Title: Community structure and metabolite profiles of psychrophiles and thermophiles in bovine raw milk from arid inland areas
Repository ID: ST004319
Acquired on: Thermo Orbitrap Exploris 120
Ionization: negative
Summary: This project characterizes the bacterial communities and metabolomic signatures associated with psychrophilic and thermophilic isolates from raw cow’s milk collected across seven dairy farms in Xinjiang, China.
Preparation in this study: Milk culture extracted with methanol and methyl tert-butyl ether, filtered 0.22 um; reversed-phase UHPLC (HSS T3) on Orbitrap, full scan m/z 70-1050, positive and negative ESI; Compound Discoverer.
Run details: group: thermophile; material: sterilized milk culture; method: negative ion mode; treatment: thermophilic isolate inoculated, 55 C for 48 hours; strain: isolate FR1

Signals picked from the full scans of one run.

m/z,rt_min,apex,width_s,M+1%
286.9382,0.92,1.1e5,8,-
506.8752,0.92,6.8e4,8,-
438.8873,0.92,6.2e4,9,-
372.9154,0.92,5.7e4,5,-
302.9122,0.92,4.6e4,11,-
287.0894,0.92,4.5e4,5,-
546.8685,0.92,3.8e4,8,-
614.8558,0.92,2.6e4,6,-
128.9600,0.92,2.5e5,7,-
478.8804,0.94,4.3e4,9,-
612.8409,0.94,3.1e4,7,-
562.8429,0.94,2.5e4,6,33
342.9046,0.97,2.5e4,11,-
544.8527,0.98,2.8e4,11,-
410.8924,0.99,3.6e4,10,-
122.0252,1.00,4.5e4,4,-
114.9344,1.01,3.3e4,5,-
218.9640,1.06,4.8e4,9,-
468.9069,1.06,2.4e4,7,-
350.8614,1.07,4.0e4,7,-
274.8809,1.07,4.0e4,7,-
154.9479,1.07,3.3e4,9,-
173.9580,1.07,2.7e4,9,17
270.8896,1.07,2.7e4,7,-
378.9176,1.07,2.6e4,7,-
194.8971,1.07,2.5e4,6,-
172.9585,1.08,2.0e5,10,-
273.8838,1.08,9.4e4,7,-
196.9106,1.08,4.7e4,8,-
179.0354,1.08,3.0e4,3,-
194.8946,1.08,2.5e4,8,-
101.0249,1.08,1.1e5,3,-
484.8820,1.08,2.6e4,7,-
194.9157,1.09,3.1e4,6,-
194.9181,1.09,2.5e4,7,-
362.9418,1.10,5.2e4,7,15
324.9856,1.11,4.3e4,3,-
294.9543,1.11,4.2e4,6,16
151.0266,1.11,1.7e5,2,-
161.9891,1.11,1.1e5,3,22
243.0994,1.12,2.9e4,3,-
129.0561,1.12,1.7e5,24,7
255.0629,1.12,1.2e5,2,9
125.0248,1.12,3.7e4,4,-
261.0624,1.12,3.5e4,3,-
376.1261,1.12,2.7e4,3,-
401.1215,1.12,2.4e4,3,-
187.0617,1.13,1.5e5,4,10
227.0680,1.13,7.5e4,3,-
732.7945,1.13,6.1e4,2,69
218.1040,1.13,4.1e4,2,-
265.0414,1.13,2.7e4,2,-
281.0913,1.13,2.6e4,3,-
163.9767,1.13,2.8e5,2,12
188.0934,1.13,2.1e5,2,9
227.1044,1.13,1.4e5,2,-
180.0671,1.13,1.2e5,2,-
834.3343,1.13,1.0e5,2,64
170.0048,1.13,8.3e4,2,22
251.0793,1.13,7.7e4,2,-
229.1088,1.13,7.7e4,2,-
425.2040,1.13,7.5e4,2,20
169.9866,1.13,6.2e4,2,-
273.0737,1.13,6.1e4,3,-
855.3395,1.13,5.8e4,3,107
348.9464,1.13,5.7e4,2,-
305.0790,1.13,5.6e4,2,-
221.0826,1.13,5.4e4,2,-
365.1575,1.13,5.0e4,2,-
201.0774,1.13,4.6e4,2,-
207.0880,1.13,4.5e4,2,-
217.1087,1.13,4.4e4,2,-
203.0931,1.13,4.4e4,2,-
485.2254,1.13,4.3e4,2,-
208.0621,1.13,4.2e4,2,-
131.0718,1.13,3.8e4,2,-
441.1989,1.13,3.7e4,2,-
202.0726,1.13,3.5e4,3,-
243.0628,1.13,3.4e4,3,-
309.0868,1.13,3.3e4,2,-
397.1728,1.13,3.3e4,2,-
753.7990,1.13,3.1e4,2,55
196.0620,1.13,3.0e4,2,-
186.0777,1.13,3.0e4,3,-
285.1352,1.13,3.0e4,2,-
292.1410,1.13,2.9e4,2,-
257.0497,1.13,2.8e4,2,-
286.1668,1.13,2.6e4,2,-
265.1299,1.13,2.6e4,2,-
276.1096,1.13,2.6e4,3,-
383.0818,1.13,2.6e4,2,-
241.1088,1.13,2.5e4,3,-
187.1092,1.13,2.4e4,3,-
286.9698,1.14,2.6e5,2,14
251.1143,1.14,2.1e5,2,12
243.1245,1.14,2.0e5,2,12
323.0817,1.14,1.9e5,2,12
513.2569,1.14,1.6e5,2,26
469.2304,1.14,1.3e5,2,25
164.9003,1.14,1.2e5,2,-
